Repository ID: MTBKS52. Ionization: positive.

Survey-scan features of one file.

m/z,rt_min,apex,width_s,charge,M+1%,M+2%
554.521,16.78,5.8e1,13,-,-,-
523.465,16.78,2.8e1,5,-,-,-
149.027,16.78,2.3e1,7,-,-,-
496.458,16.78,2.3e1,4,-,-,-
675.592,16.78,2.2e1,4,-,-,-
578.518,16.79,7.0e1,5,-,-,-
537.122,16.79,6.5e1,5,-,-,-
538.485,16.79,5.2e1,2,-,-,-
605.522,16.79,4.7e1,8,-,-,-
265.953,16.79,4.2e1,5,-,-,-
701.632,16.79,2.0e1,6,-,-,-
536.476,16.79,5.1e1,6,-,-,-
541.083,16.79,4.9e1,5,-,-,-
563.494,16.79,2.8e1,5,-,-,-
716.617,16.80,3.8e1,6,-,-,-
549.462,16.80,2.9e1,5,-,-,-
669.542,16.80,2.9e1,7,-,-,-
547.466,16.80,2.1e1,4,-,-,-
662.598,16.81,6.2e1,5,-,-,-
645.550,16.81,4.0e1,4,-,-,-
441.275,16.81,3.7e1,5,-,-,-
689.622,16.81,2.7e1,6,-,-,-
587.486,16.81,2.5e1,4,-,-,-
821.486,16.81,2.3e1,3,-,-,-
611.467,16.81,2.3e1,6,-,-,-
505.401,16.81,1.7e1,4,-,-,-
635.569,16.82,5.2e1,6,-,-,-
591.510,16.82,4.2e1,3,-,-,-
621.379,16.82,3.2e1,6,-,-,-
671.565,16.82,2.3e1,4,-,-,-
538.491,16.83,5.2e1,4,-,-,-
609.560,16.83,4.5e1,12,-,-,-
631.546,16.83,4.2e1,5,-,-,-
569.539,16.83,3.4e1,11,-,-,-
654.548,16.83,3.4e1,8,-,-,-
659.573,16.83,3.0e1,5,-,-,-
215.116,16.83,3.0e1,9,-,-,-
512.476,16.83,3.0e1,4,-,-,-
596.560,16.84,6.8e1,25,-,-,-
624.583,16.84,5.8e1,5,-,-,-
144.985,16.84,5.2e1,8,-,-,-
586.485,16.84,3.8e1,5,-,-,-
556.537,16.84,2.9e1,5,-,-,-
146.984,16.84,2.7e1,10,-,-,-
732.668,16.84,2.5e1,6,-,-,-
694.551,16.84,1.9e1,4,-,-,-
696.562,16.84,1.8e1,4,-,-,-
765.393,16.84,1.6e1,3,-,-,-
566.515,16.84,8.3e1,7,-,-,-
676.616,16.84,5.7e1,5,-,-,-
609.553,16.84,5.6e1,8,-,-,-
690.623,16.84,4.9e1,9,-,-,-
526.495,16.84,4.3e1,5,-,-,-
540.507,16.84,4.2e1,7,-,-,-
672.595,16.84,3.8e1,3,-,-,-
704.648,16.84,3.1e1,7,-,-,-
662.608,16.85,5.1e1,3,-,-,-
551.481,16.85,3.8e1,5,-,-,-
647.560,16.85,3.7e1,7,-,-,-
717.599,16.85,2.5e1,3,-,-,-
401.921,16.85,1.5e1,8,-,-,-
618.540,16.86,7.8e1,15,1,56,-
623.570,16.86,4.5e1,8,-,-,-
633.557,16.86,4.0e1,7,-,-,-
605.533,16.86,4.0e1,2,-,-,-
549.477,16.86,3.3e1,7,-,-,-
186.146,16.86,1.8e1,8,-,-,-
701.537,16.86,1.4e1,4,-,-,-
664.605,16.87,6.0e1,4,-,-,-
674.598,16.87,5.6e1,14,-,-,-
393.278,16.87,5.5e1,6,-,-,-
579.514,16.87,4.9e1,5,-,-,-
628.519,16.87,4.5e1,16,-,-,-
614.506,16.87,3.5e1,8,-,-,-
482.436,16.87,2.3e1,7,-,-,-
492.411,16.87,2.3e1,5,-,-,-
595.546,16.88,5.4e1,11,-,-,-
644.550,16.88,5.4e1,10,-,-,-
554.526,16.88,5.3e1,4,1,47,-
638.603,16.88,5.0e1,7,-,-,-
542.502,16.88,2.6e1,7,-,-,-
738.627,16.88,1.8e1,5,-,-,-
589.493,16.89,4.3e1,10,-,-,-
534.460,16.89,3.8e1,14,-,-,-
129.989,16.89,2.8e1,11,-,-,-
430.881,16.89,2.7e1,4,-,-,-
304.961,16.89,2.6e1,6,-,-,-
507.423,16.89,1.9e1,3,-,-,-
102.095,16.89,1.8e1,3,-,-,-
470.438,16.89,1.4e1,6,-,-,-
592.530,16.90,8.0e1,9,1,54,-
427.264,16.90,4.2e1,11,-,-,-
102.132,16.90,3.5e1,25,-,-,-
512.483,16.90,3.5e1,4,-,-,-
600.500,16.90,3.2e1,9,-,-,-
712.600,16.90,2.6e1,8,-,-,-
558.448,16.90,2.0e1,5,-,-,-
326.862,16.90,1.5e1,4,-,-,-
618.550,16.90,7.6e1,7,-,-,-
567.528,16.90,4.3e1,5,-,-,-
